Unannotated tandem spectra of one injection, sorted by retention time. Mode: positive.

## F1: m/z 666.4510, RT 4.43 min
| m/z | rel. int. |
|---|---|
| 114.0299 | 30 |
| 156.0791 | 42 |
| 182.0974 | 17 |
| 184.0564 | 17 |
| 187.0914 | 15 |
| 241.1770 | 14 |
| 300.1779 | 21 |
| 335.2100 | 30 |
| 351.2057 | 25 |
| 369.1908 | 17 |
| 398.2348 | 100 |
| 399.2382 | 17 |
| 622.0226 | 14 |
| 663.3262 | 15 |

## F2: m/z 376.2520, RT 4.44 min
| m/z | rel. int. |
|---|---|
| 125.0478 | 3 |
| 126.0290 | 3 |
| 208.1270 | 5 |
| 209.1113 | 21 |
| 210.0959 | 4 |
| 218.1139 | 11 |
| 275.1635 | 17 |
| 292.1891 | 31 |
| 293.1736 | 20 |
| 294.1776 | 4 |
| 302.1757 | 34 |
| 303.1756 | 6 |
| 358.2420 | 4 |
| 376.2522 | 100 |

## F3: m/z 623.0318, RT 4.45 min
| m/z | rel. int. |
|---|---|
| 289.9318 | 6 |
| 331.9442 | 10 |
| 351.9525 | 5 |
| 393.9629 | 16 |
| 413.9710 | 13 |
| 415.9654 | 11 |
| 455.9834 | 17 |
| 457.9770 | 5 |
| 475.9895 | 17 |
| 477.9858 | 33 |
| 540.0036 | 89 |
| 541.0041 | 8 |
| 558.0165 | 29 |
| 623.0319 | 100 |

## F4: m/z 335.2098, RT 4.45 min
| m/z | rel. int. |
|---|---|
| 93.0419 | 7 |
| 97.0369 | 6 |
| 121.0744 | 12 |
| 145.0793 | 13 |
| 146.0840 | 6 |
| 147.0583 | 6 |
| 160.0980 | 6 |
| 161.0723 | 7 |
| 165.0756 | 5 |
| 201.1424 | 6 |
| 277.1273 | 7 |
| 317.1869 | 6 |
| 333.1935 | 43 |
| 335.2093 | 100 |

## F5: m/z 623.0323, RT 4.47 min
| m/z | rel. int. |
|---|---|
| 331.9455 | 7 |
| 351.9511 | 6 |
| 373.9560 | 4 |
| 393.9634 | 19 |
| 413.9725 | 11 |
| 415.9664 | 10 |
| 455.9836 | 15 |
| 457.9780 | 4 |
| 475.9893 | 15 |
| 477.9846 | 29 |
| 540.0040 | 80 |
| 541.0056 | 8 |
| 558.0148 | 25 |
| 623.0317 | 100 |

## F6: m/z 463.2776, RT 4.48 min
| m/z | rel. int. |
|---|---|
| 81.0421 | 2 |
| 95.0583 | 3 |
| 121.0026 | 2 |
| 121.0788 | 2 |
| 149.1091 | 2 |
| 184.0538 | 3 |
| 268.0964 | 3 |
| 277.2038 | 3 |
| 283.1171 | 2 |
| 335.2088 | 5 |
| 351.1762 | 2 |
| 448.2499 | 4 |
| 461.2644 | 4 |
| 463.2777 | 100 |

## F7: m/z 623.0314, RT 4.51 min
| m/z | rel. int. |
|---|---|
| 331.9436 | 7 |
| 335.2110 | 6 |
| 351.9522 | 6 |
| 393.9628 | 18 |
| 413.9719 | 9 |
| 415.9661 | 7 |
| 455.9857 | 17 |
| 457.9804 | 6 |
| 475.9909 | 16 |
| 477.9858 | 27 |
| 540.0035 | 82 |
| 541.0050 | 7 |
| 558.0151 | 23 |
| 623.0317 | 100 |

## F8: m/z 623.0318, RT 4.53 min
| m/z | rel. int. |
|---|---|
| 289.9317 | 5 |
| 331.9451 | 8 |
| 351.9492 | 6 |
| 393.9647 | 18 |
| 413.9696 | 10 |
| 415.9668 | 9 |
| 437.1859 | 6 |
| 455.9840 | 17 |
| 475.9914 | 18 |
| 477.9862 | 28 |
| 540.0044 | 77 |
| 541.0068 | 8 |
| 558.0170 | 24 |
| 623.0314 | 100 |

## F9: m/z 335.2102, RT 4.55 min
| m/z | rel. int. |
|---|---|
| 109.0767 | 7 |
| 119.0612 | 6 |
| 151.0213 | 6 |
| 159.0969 | 6 |
| 253.1770 | 5 |
| 258.1111 | 5 |
| 264.1459 | 5 |
| 333.1900 | 8 |
| 335.2079 | 100 |

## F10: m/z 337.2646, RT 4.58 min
| m/z | rel. int. |
|---|---|
| 67.0237 | 6 |
| 79.0257 | 4 |
| 81.0412 | 14 |
| 93.0417 | 10 |
| 95.0583 | 24 |
| 105.0443 | 7 |
| 107.0589 | 5 |
| 109.0749 | 7 |
| 121.0769 | 4 |
| 133.0789 | 6 |
| 195.0816 | 5 |
| 294.2309 | 5 |
| 335.2089 | 100 |
| 337.2640 | 20 |

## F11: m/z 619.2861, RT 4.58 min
| m/z | rel. int. |
|---|---|
| 203.0358 | 4 |
| 264.9951 | 5 |
| 283.0067 | 100 |
| 284.0103 | 7 |
| 335.2115 | 2 |
| 337.2643 | 48 |
| 338.2669 | 10 |
| 393.9628 | 3 |
| 455.9817 | 3 |
| 475.9891 | 2 |
| 477.9851 | 5 |
| 540.0035 | 16 |
| 558.0160 | 5 |
| 619.2843 | 15 |

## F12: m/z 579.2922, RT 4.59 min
| m/z | rel. int. |
|---|---|
| 81.0404 | 5 |
| 95.0581 | 11 |
| 98.9579 | 15 |
| 109.0769 | 6 |
| 123.0934 | 8 |
| 137.1093 | 7 |
| 154.9890 | 100 |
| 161.1113 | 5 |
| 245.2128 | 15 |
| 263.2240 | 21 |
| 317.0532 | 11 |
| 335.2093 | 10 |
| 337.2649 | 45 |
| 338.2694 | 10 |

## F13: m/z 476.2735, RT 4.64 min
| m/z | rel. int. |
|---|---|
| 109.0748 | 15 |
| 121.0772 | 15 |
| 136.9093 | 21 |
| 147.0197 | 14 |
| 191.0904 | 14 |
| 304.2532 | 20 |
| 306.2677 | 96 |
| 307.2674 | 19 |
| 335.2482 | 100 |
| 336.2484 | 32 |
| 337.1980 | 15 |
| 369.1820 | 17 |
| 473.1956 | 57 |
| 474.1899 | 22 |

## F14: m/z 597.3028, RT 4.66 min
| m/z | rel. int. |
|---|---|
| 81.0405 | 3 |
| 95.0582 | 5 |
| 98.9571 | 5 |
| 109.0754 | 4 |
| 123.0928 | 2 |
| 154.9891 | 16 |
| 173.0006 | 4 |
| 245.2115 | 3 |
| 261.0235 | 4 |
| 263.2238 | 6 |
| 335.0645 | 4 |
| 337.2640 | 100 |
| 338.2673 | 24 |
| 339.2706 | 3 |

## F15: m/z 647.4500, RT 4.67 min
| m/z | rel. int. |
|---|---|
| 331.1809 | 2 |
| 332.1803 | 2 |
| 333.1946 | 12 |
| 334.1975 | 2 |
| 335.2099 | 100 |
| 336.2129 | 23 |
| 337.2194 | 4 |
| 337.2626 | 1 |
| 473.1964 | 1 |

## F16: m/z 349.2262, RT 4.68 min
| m/z | rel. int. |
|---|---|
| 109.0743 | 2 |
| 121.0760 | 4 |
| 133.0785 | 3 |
| 136.9074 | 4 |
| 154.9182 | 4 |
| 213.1115 | 3 |
| 228.9648 | 3 |
| 331.2170 | 17 |
| 349.2255 | 100 |

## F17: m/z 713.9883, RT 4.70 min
| m/z | rel. int. |
|---|---|
| 142.0636 | 10 |
| 182.0987 | 26 |
| 211.1274 | 5 |
| 269.1733 | 7 |
| 282.1691 | 100 |
| 283.1722 | 19 |
| 318.2182 | 5 |
| 354.2668 | 16 |
| 409.2746 | 12 |
| 409.7768 | 6 |
| 439.3228 | 8 |
| 472.8264 | 7 |
| 545.3829 | 8 |
| 545.8853 | 6 |

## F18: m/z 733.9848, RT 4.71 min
| m/z | rel. int. |
|---|---|
| 224.1486 | 9 |
| 233.1109 | 49 |
| 234.1144 | 7 |
| 282.1692 | 100 |
| 283.1721 | 18 |
| 354.2661 | 6 |
| 360.1809 | 9 |
| 378.1928 | 10 |
| 381.2530 | 7 |
| 409.2746 | 6 |
| 409.7758 | 3 |
| 472.8260 | 4 |
| 545.3832 | 4 |
| 545.8876 | 3 |

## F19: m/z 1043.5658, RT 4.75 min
| m/z | rel. int. |
|---|---|
| 106.0235 | 11 |
| 154.9892 | 8 |
| 173.0017 | 5 |
| 245.2126 | 5 |
| 260.0393 | 6 |
| 263.2240 | 16 |
| 337.2647 | 100 |
| 338.2679 | 21 |
| 350.2605 | 9 |
| 417.2345 | 12 |
| 504.2697 | 18 |
| 505.2724 | 5 |
| 522.2799 | 45 |
| 523.2831 | 12 |

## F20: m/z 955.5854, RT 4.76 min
| m/z | rel. int. |
|---|---|
| 216.0470 | 1 |
| 306.2685 | 1 |
| 337.2646 | 100 |
| 338.2680 | 23 |
| 339.2711 | 3 |
| 478.2889 | 16 |
| 479.2924 | 4 |

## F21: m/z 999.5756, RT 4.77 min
| m/z | rel. int. |
|---|---|
| 184.0545 | 46 |
| 185.0578 | 3 |
| 216.0461 | 1 |
| 306.2679 | 1 |
| 337.2645 | 100 |
| 338.2681 | 23 |
| 339.2697 | 3 |
| 478.2889 | 15 |
| 479.2923 | 4 |
| 502.3246 | 2 |
| 520.3372 | 45 |
| 521.3394 | 13 |
| 522.2560 | 4 |
| 522.3417 | 2 |

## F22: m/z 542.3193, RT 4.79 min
| m/z | rel. int. |
|---|---|
| 86.0679 | 8 |
| 95.0580 | 4 |
| 104.0806 | 5 |
| 146.9597 | 100 |
| 164.9718 | 4 |
| 184.0542 | 4 |
| 240.0849 | 6 |
| 337.2643 | 71 |
| 338.2677 | 18 |
| 359.2476 | 7 |
| 473.1941 | 3 |
| 483.2442 | 69 |
| 484.2477 | 18 |
| 542.3201 | 26 |

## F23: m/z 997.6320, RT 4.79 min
| m/z | rel. int. |
|---|---|
| 184.0544 | 100 |
| 185.0580 | 5 |
| 282.1697 | 2 |
| 337.2650 | 5 |
| 338.2679 | 1 |
| 478.2883 | 1 |
| 483.2419 | 3 |
| 484.2450 | 1 |
| 502.3254 | 3 |
| 520.3370 | 66 |
| 521.3398 | 20 |
| 522.3434 | 4 |
| 542.3195 | 10 |
| 543.3255 | 2 |

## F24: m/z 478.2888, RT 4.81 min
| m/z | rel. int. |
|---|---|
| 81.0409 | 2 |
| 95.0580 | 4 |
| 109.0752 | 3 |
| 121.0771 | 2 |
| 123.0925 | 2 |
| 154.9891 | 4 |
| 173.0012 | 2 |
| 216.0467 | 2 |
| 263.2233 | 4 |
| 306.2686 | 17 |
| 307.2718 | 4 |
| 337.2642 | 100 |
| 338.2675 | 24 |
| 339.2707 | 3 |

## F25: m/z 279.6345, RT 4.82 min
| m/z | rel. int. |
|---|---|
| 91.0278 | 12 |
| 93.0433 | 13 |
| 112.9654 | 12 |
| 124.9771 | 16 |
| 136.9082 | 100 |
| 154.9196 | 64 |
| 162.9267 | 13 |
| 172.9316 | 31 |
| 184.0536 | 42 |
| 190.9447 | 19 |
| 192.9395 | 36 |
| 210.9512 | 49 |
| 228.9634 | 44 |
| 240.0836 | 20 |

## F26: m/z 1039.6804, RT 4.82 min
| m/z | rel. int. |
|---|---|
| 184.0543 | 100 |
| 337.2646 | 83 |
| 338.2689 | 20 |
| 339.2745 | 9 |
| 457.2311 | 9 |
| 460.2802 | 19 |
| 473.1909 | 12 |
| 478.2849 | 75 |
| 479.2904 | 13 |
| 500.2763 | 24 |
| 520.3351 | 51 |
| 521.3470 | 11 |
| 522.2512 | 9 |
| 561.3726 | 9 |

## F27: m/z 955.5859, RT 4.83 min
| m/z | rel. int. |
|---|---|
| 154.9897 | 3 |
| 198.0346 | 2 |
| 216.0473 | 6 |
| 263.2237 | 4 |
| 306.2694 | 7 |
| 337.2649 | 97 |
| 338.2681 | 20 |
| 339.2721 | 3 |
| 417.2346 | 5 |
| 460.2777 | 27 |
| 461.2809 | 7 |
| 478.2893 | 100 |
| 479.2923 | 27 |
| 480.2956 | 4 |

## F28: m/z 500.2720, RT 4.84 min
| m/z | rel. int. |
|---|---|
| 120.9410 | 9 |
| 168.0589 | 7 |
| 176.9731 | 4 |
| 194.9851 | 13 |
| 337.2646 | 31 |
| 338.2652 | 4 |
| 377.2582 | 6 |
| 439.2183 | 15 |
| 440.2209 | 4 |
| 457.2286 | 100 |
| 458.2328 | 25 |
| 459.2337 | 4 |
| 473.1944 | 10 |
| 500.2697 | 8 |

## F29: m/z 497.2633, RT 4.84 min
| m/z | rel. int. |
|---|---|
| 120.9433 | 7 |
| 145.9760 | 3 |
| 184.0536 | 5 |
| 194.9849 | 8 |
| 236.1342 | 3 |
| 313.2634 | 7 |
| 337.2664 | 21 |
| 338.2662 | 3 |
| 377.2567 | 5 |
| 439.2157 | 13 |
| 457.2287 | 100 |
| 458.2310 | 17 |
| 473.1955 | 11 |
| 474.1942 | 3 |

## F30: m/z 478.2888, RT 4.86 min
| m/z | rel. int. |
|---|---|
| 95.0586 | 6 |
| 98.9577 | 3 |
| 109.0758 | 4 |
| 121.0763 | 4 |
| 154.9892 | 3 |
| 161.1126 | 3 |
| 196.0561 | 6 |
| 216.0450 | 3 |
| 263.2236 | 3 |
| 306.2690 | 17 |
| 307.2712 | 3 |
| 337.2643 | 100 |
| 338.2685 | 24 |
| 339.2729 | 3 |

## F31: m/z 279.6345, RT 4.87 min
| m/z | rel. int. |
|---|---|
| 86.0680 | 12 |
| 104.0809 | 37 |
| 112.9656 | 33 |
| 124.9762 | 14 |
| 130.9777 | 17 |
| 136.9082 | 18 |
| 154.9196 | 10 |
| 162.9263 | 20 |
| 180.9377 | 11 |
| 184.0548 | 100 |
| 192.9391 | 16 |
| 198.9514 | 9 |
| 210.9509 | 12 |
| 240.0858 | 11 |

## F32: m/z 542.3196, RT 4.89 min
| m/z | rel. int. |
|---|---|
| 86.0680 | 3 |
| 104.0809 | 34 |
| 120.9429 | 4 |
| 146.9594 | 21 |
| 184.0540 | 5 |
| 206.0006 | 5 |
| 337.2643 | 21 |
| 338.2689 | 4 |
| 439.2232 | 4 |
| 457.2293 | 4 |
| 483.2445 | 100 |
| 484.2497 | 29 |
| 485.2485 | 4 |
| 542.3214 | 15 |

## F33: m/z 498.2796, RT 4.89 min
| m/z | rel. int. |
|---|---|
| 88.0111 | 7 |
| 98.9571 | 11 |
| 154.9888 | 23 |
| 173.0006 | 12 |
| 184.0555 | 10 |
| 194.9849 | 5 |
| 313.2634 | 100 |
| 314.2662 | 27 |
| 326.2612 | 16 |
| 337.2647 | 9 |
| 393.2351 | 5 |
| 457.2289 | 28 |
| 458.2280 | 6 |
| 495.3012 | 6 |

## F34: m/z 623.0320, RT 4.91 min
| m/z | rel. int. |
|---|---|
| 283.0065 | 11 |
| 339.2818 | 8 |
| 393.9639 | 15 |
| 413.9692 | 8 |
| 415.9676 | 12 |
| 441.2339 | 6 |
| 455.9838 | 14 |
| 475.9879 | 16 |
| 477.9859 | 30 |
| 540.0036 | 81 |
| 541.0073 | 7 |
| 558.0151 | 26 |
| 621.2992 | 10 |
| 623.0312 | 100 |

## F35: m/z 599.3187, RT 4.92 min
| m/z | rel. int. |
|---|---|
| 95.0586 | 4 |
| 98.9558 | 6 |
| 121.0778 | 4 |
| 123.0924 | 4 |
| 135.0934 | 4 |
| 149.1119 | 4 |
| 154.9915 | 15 |
| 237.2067 | 8 |
| 255.2196 | 6 |
| 261.0242 | 4 |
| 337.2624 | 7 |
| 339.2797 | 100 |
| 340.2849 | 30 |
| 542.3181 | 4 |

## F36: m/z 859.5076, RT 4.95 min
| m/z | rel. int. |
|---|---|
| 184.0546 | 100 |
| 185.0574 | 7 |
| 337.2651 | 3 |
| 464.2337 | 5 |
| 465.2945 | 4 |
| 483.2344 | 3 |
| 564.2645 | 3 |
| 611.4673 | 3 |
| 621.2850 | 5 |
| 844.5732 | 10 |
| 845.5842 | 4 |
| 856.4776 | 6 |
| 857.4913 | 31 |
| 859.5087 | 46 |

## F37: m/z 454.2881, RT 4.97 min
| m/z | rel. int. |
|---|---|
| 81.0408 | 6 |
| 95.0581 | 10 |
| 98.9577 | 5 |
| 109.0757 | 6 |
| 120.9411 | 13 |
| 133.0789 | 4 |
| 154.9886 | 5 |
| 175.1276 | 4 |
| 194.9854 | 8 |
| 263.2224 | 4 |
| 313.2631 | 15 |
| 337.2646 | 100 |
| 338.2681 | 17 |
| 359.2474 | 8 |

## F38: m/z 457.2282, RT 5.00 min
| m/z | rel. int. |
|---|---|
| 81.0407 | 5 |
| 93.0424 | 4 |
| 95.0580 | 9 |
| 107.0598 | 4 |
| 109.0759 | 7 |
| 120.9416 | 22 |
| 123.0930 | 4 |
| 133.0783 | 4 |
| 194.9847 | 9 |
| 337.2649 | 100 |
| 338.2680 | 23 |
| 339.2718 | 4 |
| 359.2469 | 7 |
| 457.2280 | 15 |

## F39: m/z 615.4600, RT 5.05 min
| m/z | rel. int. |
|---|---|
| 301.2030 | 19 |
| 302.2057 | 4 |
| 319.2141 | 100 |
| 320.2176 | 20 |
| 321.2203 | 2 |

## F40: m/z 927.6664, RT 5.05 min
| m/z | rel. int. |
|---|---|
| 317.1690 | 31 |
| 335.1796 | 100 |
| 336.1838 | 18 |
| 337.2633 | 9 |
| 341.1970 | 20 |
| 353.1916 | 99 |
| 354.1954 | 18 |
| 371.2025 | 14 |
| 457.2271 | 8 |
| 595.4020 | 48 |
| 596.4065 | 22 |
| 613.4153 | 22 |
| 614.4156 | 12 |
| 631.4281 | 19 |

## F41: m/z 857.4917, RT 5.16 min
| m/z | rel. int. |
|---|---|
| 184.0550 | 33 |
| 185.0574 | 2 |
| 317.1954 | 1 |
| 339.1840 | 1 |
| 383.1982 | 1 |
| 619.3231 | 1 |
| 695.4417 | 3 |
| 696.4401 | 2 |
| 810.5304 | 1 |
| 842.5598 | 1 |
| 843.5452 | 1 |
| 844.5690 | 1 |
| 855.4757 | 2 |
| 857.4921 | 100 |

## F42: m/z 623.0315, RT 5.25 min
| m/z | rel. int. |
|---|---|
| 289.9302 | 4 |
| 331.9429 | 6 |
| 351.9506 | 7 |
| 393.9633 | 16 |
| 413.9707 | 11 |
| 415.9659 | 11 |
| 455.9840 | 15 |
| 457.9785 | 5 |
| 475.9903 | 13 |
| 477.9861 | 31 |
| 540.0041 | 80 |
| 541.0063 | 6 |
| 558.0149 | 25 |
| 623.0310 | 100 |

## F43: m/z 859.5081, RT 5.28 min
| m/z | rel. int. |
|---|---|
| 184.0547 | 41 |
| 185.0577 | 3 |
| 277.2039 | 2 |
| 349.2250 | 3 |
| 474.2399 | 3 |
| 482.2992 | 3 |
| 484.3106 | 3 |
| 497.2786 | 3 |
| 635.2943 | 9 |
| 636.2962 | 3 |
| 641.3085 | 6 |
| 697.4468 | 7 |
| 857.4844 | 9 |
| 859.5082 | 100 |

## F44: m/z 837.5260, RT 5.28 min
| m/z | rel. int. |
|---|---|
| 84.9990 | 27 |
| 127.0146 | 41 |
| 141.1056 | 38 |
| 145.0289 | 70 |
| 163.0402 | 54 |
| 184.0558 | 35 |
| 205.1426 | 84 |
| 223.1537 | 53 |
| 237.2072 | 63 |
| 241.1661 | 48 |
| 255.2186 | 100 |
| 349.1913 | 38 |
| 367.2042 | 28 |
| 513.3160 | 42 |

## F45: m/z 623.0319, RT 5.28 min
| m/z | rel. int. |
|---|---|
| 289.9312 | 6 |
| 331.9443 | 10 |
| 351.9503 | 5 |
| 393.9635 | 15 |
| 413.9682 | 11 |
| 415.9665 | 10 |
| 455.9824 | 16 |
| 457.9790 | 6 |
| 475.9899 | 15 |
| 477.9856 | 32 |
| 540.0034 | 75 |
| 541.0074 | 9 |
| 558.0133 | 23 |
| 623.0308 | 100 |

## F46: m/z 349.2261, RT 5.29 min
| m/z | rel. int. |
|---|---|
| 81.0384 | 4 |
| 95.0581 | 5 |
| 107.0595 | 9 |
| 109.0750 | 5 |
| 129.0453 | 6 |
| 130.9811 | 4 |
| 135.0585 | 5 |
| 149.1096 | 3 |
| 165.0731 | 6 |
| 177.1068 | 4 |
| 184.0529 | 10 |
| 191.1237 | 3 |
| 209.1008 | 6 |
| 349.2256 | 100 |

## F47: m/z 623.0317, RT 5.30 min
| m/z | rel. int. |
|---|---|
| 331.9442 | 9 |
| 351.9519 | 8 |
| 353.9476 | 6 |
| 393.9642 | 15 |
| 413.9704 | 12 |
| 415.9698 | 12 |
| 455.9854 | 13 |
| 457.9787 | 6 |
| 475.9905 | 18 |
| 477.9854 | 31 |
| 540.0045 | 84 |
| 541.0051 | 11 |
| 558.0158 | 26 |
| 623.0315 | 100 |

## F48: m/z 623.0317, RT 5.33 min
| m/z | rel. int. |
|---|---|
| 289.9310 | 5 |
| 331.9421 | 7 |
| 351.9512 | 5 |
| 393.9642 | 18 |
| 413.9715 | 10 |
| 415.9674 | 9 |
| 455.9855 | 14 |
| 457.9792 | 6 |
| 475.9893 | 15 |
| 477.9860 | 30 |
| 540.0040 | 81 |
| 541.0089 | 8 |
| 558.0165 | 23 |
| 623.0319 | 100 |

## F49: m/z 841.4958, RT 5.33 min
| m/z | rel. int. |
|---|---|
| 184.0545 | 12 |
| 185.0553 | 1 |
| 223.1510 | 1 |
| 265.0981 | 1 |
| 341.1950 | 1 |
| 367.2011 | 1 |
| 395.2699 | 4 |
| 396.2758 | 2 |
| 467.3093 | 2 |
| 679.4419 | 5 |
| 680.4463 | 2 |
| 838.2256 | 1 |
| 839.3519 | 1 |
| 841.4952 | 100 |

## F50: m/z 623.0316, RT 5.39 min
| m/z | rel. int. |
|---|---|
| 289.9311 | 4 |
| 331.9449 | 5 |
| 351.9493 | 8 |
| 393.9636 | 17 |
| 413.9709 | 10 |
| 415.9659 | 10 |
| 455.9827 | 14 |
| 475.9895 | 13 |
| 477.9860 | 26 |
| 540.0038 | 81 |
| 541.0064 | 9 |
| 558.0150 | 23 |
| 623.0314 | 100 |

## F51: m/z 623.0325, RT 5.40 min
| m/z | rel. int. |
|---|---|
| 289.9331 | 5 |
| 331.9444 | 10 |
| 351.9511 | 7 |
| 393.9632 | 20 |
| 413.9708 | 12 |
| 415.9670 | 12 |
| 455.9823 | 18 |
| 457.9800 | 6 |
| 475.9899 | 21 |
| 477.9850 | 34 |
| 540.0056 | 85 |
| 541.0056 | 12 |
| 558.0150 | 26 |
| 623.0320 | 100 |

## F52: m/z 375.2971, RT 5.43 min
| m/z | rel. int. |
|---|---|
| 157.0795 | 29 |
| 195.0977 | 27 |
| 197.1150 | 17 |
| 208.1053 | 14 |
| 209.1147 | 31 |
| 210.1218 | 13 |
| 221.1172 | 13 |
| 223.1330 | 29 |
| 234.1256 | 19 |
| 235.1317 | 55 |
| 249.1495 | 61 |
| 250.1571 | 65 |
| 251.1635 | 43 |
| 375.2975 | 100 |

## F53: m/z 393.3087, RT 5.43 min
| m/z | rel. int. |
|---|---|
| 157.0795 | 49 |
| 195.0989 | 30 |
| 197.1133 | 21 |
| 207.1003 | 22 |
| 208.1067 | 21 |
| 209.1154 | 40 |
| 221.1171 | 20 |
| 223.1324 | 40 |
| 234.1248 | 19 |
| 235.1326 | 58 |
| 249.1496 | 100 |
| 250.1566 | 81 |
| 251.1641 | 51 |
| 375.2961 | 78 |

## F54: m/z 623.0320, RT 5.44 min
| m/z | rel. int. |
|---|---|
| 289.9333 | 6 |
| 290.9173 | 5 |
| 331.9438 | 6 |
| 351.9491 | 9 |
| 393.9637 | 16 |
| 413.9690 | 12 |
| 415.9667 | 12 |
| 455.9832 | 17 |
| 475.9897 | 18 |
| 477.9850 | 30 |
| 540.0033 | 84 |
| 541.0081 | 9 |
| 558.0136 | 28 |
| 623.0327 | 100 |

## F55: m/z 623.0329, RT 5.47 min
| m/z | rel. int. |
|---|---|
| 289.9326 | 6 |
| 331.9444 | 8 |
| 351.9490 | 4 |
| 393.9637 | 15 |
| 413.9704 | 12 |
| 415.9673 | 12 |
| 455.9822 | 17 |
| 457.9792 | 5 |
| 475.9894 | 19 |
| 477.9863 | 29 |
| 540.0043 | 80 |
| 541.0077 | 9 |
| 558.0143 | 28 |
| 623.0320 | 100 |

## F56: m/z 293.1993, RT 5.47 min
| m/z | rel. int. |
|---|---|
| 79.0264 | 11 |
| 81.0390 | 13 |
| 93.0427 | 9 |
| 95.0234 | 9 |
| 95.0586 | 8 |
| 107.0246 | 9 |
| 107.0596 | 14 |
| 119.0624 | 10 |
| 121.0394 | 15 |
| 121.0734 | 9 |
| 130.9778 | 8 |
| 147.0918 | 10 |
| 151.0924 | 10 |
| 293.2008 | 100 |

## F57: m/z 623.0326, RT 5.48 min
| m/z | rel. int. |
|---|---|
| 289.9311 | 6 |
| 331.9426 | 13 |
| 351.9509 | 10 |
| 353.9461 | 6 |
| 393.9633 | 19 |
| 413.9699 | 12 |
| 415.9659 | 12 |
| 455.9835 | 17 |
| 475.9904 | 21 |
| 477.9863 | 36 |
| 540.0036 | 92 |
| 541.0045 | 11 |
| 558.0145 | 27 |
| 623.0317 | 100 |

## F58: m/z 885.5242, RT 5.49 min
| m/z | rel. int. |
|---|---|
| 221.1347 | 2 |
| 239.1477 | 1 |
| 425.2149 | 1 |
| 467.3029 | 1 |
| 467.3698 | 1 |
| 507.4004 | 4 |
| 508.4021 | 1 |
| 589.4760 | 2 |
| 629.3455 | 1 |
| 699.4573 | 1 |
| 723.4763 | 2 |
| 724.4921 | 1 |
| 725.4772 | 1 |
| 885.5219 | 100 |

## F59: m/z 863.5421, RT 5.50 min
| m/z | rel. int. |
|---|---|
| 127.0138 | 11 |
| 145.0273 | 14 |
| 184.0542 | 100 |
| 203.1244 | 9 |
| 221.1380 | 34 |
| 239.1492 | 16 |
| 265.2397 | 10 |
| 283.2520 | 20 |
| 365.1863 | 12 |
| 383.1991 | 26 |
| 384.2033 | 8 |
| 467.3097 | 9 |
| 607.4905 | 10 |
| 842.5587 | 15 |

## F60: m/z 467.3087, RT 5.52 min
| m/z | rel. int. |
|---|---|
| 115.0278 | 2 |
| 128.0401 | 3 |
| 147.0986 | 3 |
| 153.1082 | 2 |
| 171.0942 | 2 |
| 181.0652 | 2 |
| 325.2046 | 3 |
| 337.1996 | 5 |
| 338.2149 | 3 |
| 341.1985 | 4 |
| 450.2990 | 3 |
| 464.2997 | 4 |
| 465.2931 | 25 |
| 467.3089 | 100 |

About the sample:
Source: Pholiota flammans
Acquired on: impact HD
Study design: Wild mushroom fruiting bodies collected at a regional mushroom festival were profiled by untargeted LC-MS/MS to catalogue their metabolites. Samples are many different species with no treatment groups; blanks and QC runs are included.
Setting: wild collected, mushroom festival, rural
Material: mushroom fruiting body tissue
Extract: methanol
Title: Mount Pisgah Mushrooms 2019 Samples
